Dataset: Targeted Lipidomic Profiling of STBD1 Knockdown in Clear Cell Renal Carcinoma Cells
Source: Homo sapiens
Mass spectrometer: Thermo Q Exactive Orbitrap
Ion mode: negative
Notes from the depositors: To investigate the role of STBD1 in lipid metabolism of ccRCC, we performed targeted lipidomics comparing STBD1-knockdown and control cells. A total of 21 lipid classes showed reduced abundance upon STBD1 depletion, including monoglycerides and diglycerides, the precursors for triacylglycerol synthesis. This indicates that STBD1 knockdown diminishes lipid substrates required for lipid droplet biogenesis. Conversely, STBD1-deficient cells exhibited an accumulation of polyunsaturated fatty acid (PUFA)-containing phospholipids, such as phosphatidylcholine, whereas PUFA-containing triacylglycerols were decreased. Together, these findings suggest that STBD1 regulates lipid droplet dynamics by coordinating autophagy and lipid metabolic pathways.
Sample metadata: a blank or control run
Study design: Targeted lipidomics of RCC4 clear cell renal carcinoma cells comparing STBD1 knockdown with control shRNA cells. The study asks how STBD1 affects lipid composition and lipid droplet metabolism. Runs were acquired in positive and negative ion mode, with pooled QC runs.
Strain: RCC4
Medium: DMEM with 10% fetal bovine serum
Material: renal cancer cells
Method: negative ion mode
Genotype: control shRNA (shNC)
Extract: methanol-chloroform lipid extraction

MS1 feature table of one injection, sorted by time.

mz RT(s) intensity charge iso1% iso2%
792.5827 746 5.8e4 1 60 -
730.6139 746 5.0e4 1 50 33
712.5259 746 3.0e4 - - -
684.6166 746 2.7e4 - - -
848.6185 746 2.5e4 - - -
674.5871 746 2.4e4 - - -
1006.7424 746 2.1e4 - - -
696.7847 746 1.1e4 - - -
858.6597 747 7.6e4 - - -
936.6766 747 3.1e4 1 65 -
840.7898 747 1.1e4 - - -
652.5899 749 7.1e4 - - -
642.5608 749 6.2e4 - - -
501.8619 749 1.2e4 - - -
426.8487 749 1.0e4 - - -
859.6614 750 8.8e4 1 56 -
812.6190 750 2.3e4 - - -
844.8021 750 1.5e4 - - -
657.8893 750 1.2e4 - - -
864.6716 752 9.1e4 1 52 41
1044.7582 752 8.5e4 1 55 -
978.6484 752 4.5e4 1 56 -
956.6521 752 4.5e4 1 67 -
942.6882 752 4.4e4 - - -
878.5934 752 2.8e4 - - -
730.5767 752 2.5e4 - - -
672.5716 752 2.2e4 - - -
796.6690 752 2.1e4 - - -
891.6894 752 1.6e4 - - -
463.8965 752 1.1e4 - - -
824.5800 754 6.2e4 1 57 -
892.5673 754 4.4e4 1 45 -
714.6263 754 3.7e4 - - -
704.5964 754 3.3e4 - - -
786.6025 754 2.7e4 - - -
694.5926 754 2.1e4 - - -
960.5544 754 2.0e4 1 55 -
589.9019 754 1.6e4 - - -
1035.7327 755 7.4e4 1 64 -
814.5521 755 1.5e4 - - -
454.9280 755 1.3e4 - - -
429.1514 755 1.3e4 - - -
443.3019 755 1.2e4 - - -
272.2316 755 1.2e4 - - -
1076.7007 757 1.1e5 1 65 60
1222.7043 757 8.7e4 1 66 -
678.6053 757 6.3e4 - - -
668.5767 757 5.5e4 - - -
1144.6884 757 5.3e4 - - -
1212.6783 757 2.9e4 1 94 -
1103.7164 757 2.9e4 - - -
424.8341 757 1.0e4 - - -
643.5339 759 5.2e4 - - -
433.8753 759 1.3e4 - - -
898.6553 759 1.3e4 - - -
1182.8101 760 9.9e4 1 76 33
1250.7981 760 3.6e4 1 77 -
669.5498 760 2.3e4 - - -
512.1672 760 1.3e4 - - -
394.8916 760 1.1e4 - - -
712.8395 760 1.1e4 - - -
312.8763 760 1.0e4 - - -
473.2834 762 9.4e4 - - -
684.5475 762 7.0e4 - - -
507.8765 762 2.4e4 - - -
677.5125 762 1.9e4 - - -
773.4123 762 1.7e4 - - -
766.4020 762 1.7e4 - - -
732.5922 762 1.6e4 - - -
275.8799 762 1.6e4 - - -
575.8641 762 1.6e4 - - -
753.5311 762 1.5e4 - - -
730.8208 762 1.4e4 - - -
227.8943 762 1.4e4 - - -
491.3602 762 1.4e4 - - -
386.8626 762 1.1e4 - - -
663.8466 762 1.1e4 - - -
283.2283 762 1.1e4 - - -
225.9601 762 1.0e4 - - -
675.5162 763 6.1e4 - - -
782.6089 763 3.7e4 1 55 -
702.5351 763 3.7e4 - - -
772.8033 763 2.3e4 - - -
776.8151 763 2.2e4 - - -
379.2691 763 1.4e4 - - -
940.6269 763 1.4e4 - - -
894.5819 763 1.4e4 - - -
1365.9761 763 1.3e4 - - -
307.8521 763 1.3e4 - - -
299.9609 763 1.2e4 - - -
429.8604 763 1.2e4 - - -
317.9659 763 1.1e4 - - -
782.8324 765 3.2e4 - - -
371.9014 765 2.5e4 - - -
826.5954 765 2.4e4 1 64 -
367.9072 765 1.9e4 - - -
443.8660 765 1.7e4 - - -
231.8711 765 1.5e4 - - -
886.7111 765 1.4e4 - - -
774.8015 765 1.3e4 - - -
